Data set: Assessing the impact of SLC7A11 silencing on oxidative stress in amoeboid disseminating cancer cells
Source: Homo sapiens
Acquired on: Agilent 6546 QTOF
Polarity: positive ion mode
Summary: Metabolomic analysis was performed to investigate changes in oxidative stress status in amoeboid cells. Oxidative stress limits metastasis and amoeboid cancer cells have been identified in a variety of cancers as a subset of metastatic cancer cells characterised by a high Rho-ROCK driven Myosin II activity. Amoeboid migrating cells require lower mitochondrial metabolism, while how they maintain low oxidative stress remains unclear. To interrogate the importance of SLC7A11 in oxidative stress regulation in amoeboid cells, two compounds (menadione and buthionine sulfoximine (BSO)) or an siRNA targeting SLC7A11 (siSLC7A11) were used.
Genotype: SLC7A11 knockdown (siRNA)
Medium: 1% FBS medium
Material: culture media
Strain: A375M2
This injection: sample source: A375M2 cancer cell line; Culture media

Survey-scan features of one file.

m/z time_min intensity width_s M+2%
845.833 10.69 5.9e3 6 -
410.067 10.69 5.8e3 11 -
370.096 10.69 5.6e3 6 -
841.238 10.71 1.6e4 5 -
1051.045 10.71 1.6e4 7 -
857.354 10.71 1.4e4 4 -
447.137 10.71 1.2e4 4 -
425.155 10.71 1.1e4 7 -
1056.791 10.71 9.2e3 7 -
840.836 10.71 8.4e3 4 -
1050.790 10.71 7.6e3 8 -
396.895 10.71 7.5e3 22 -
586.027 10.71 6.6e3 6 -
1056.542 10.71 6.3e3 13 -
515.018 10.71 5.8e3 8 -
579.233 10.72 2.7e4 6 -
851.337 10.72 2.2e4 6 -
1051.295 10.72 2.2e4 6 -
493.036 10.72 1.8e4 9 -
1107.474 10.72 1.5e4 5 -
647.019 10.72 1.4e4 7 -
509.003 10.72 1.3e4 9 -
341.099 10.72 1.3e4 8 -
1129.458 10.72 1.1e4 5 -
1052.039 10.72 7.2e3 6 -
1114.484 10.72 6.3e3 6 -
666.206 10.72 5.8e3 5 -
409.178 10.72 5.8e3 7 -
366.076 10.72 5.5e3 11 -
183.147 10.74 3.9e4 7 -
557.248 10.74 3.8e4 6 11
573.215 10.74 3.3e4 6 -
655.163 10.74 3.2e4 6 -
829.355 10.74 3.2e4 5 -
807.375 10.74 3.0e4 5 -
535.259 10.74 2.9e4 5 21
158.116 10.74 2.9e4 7 -
727.196 10.74 2.5e4 6 -
110.974 10.74 1.6e4 9 -
455.079 10.74 1.5e4 7 -
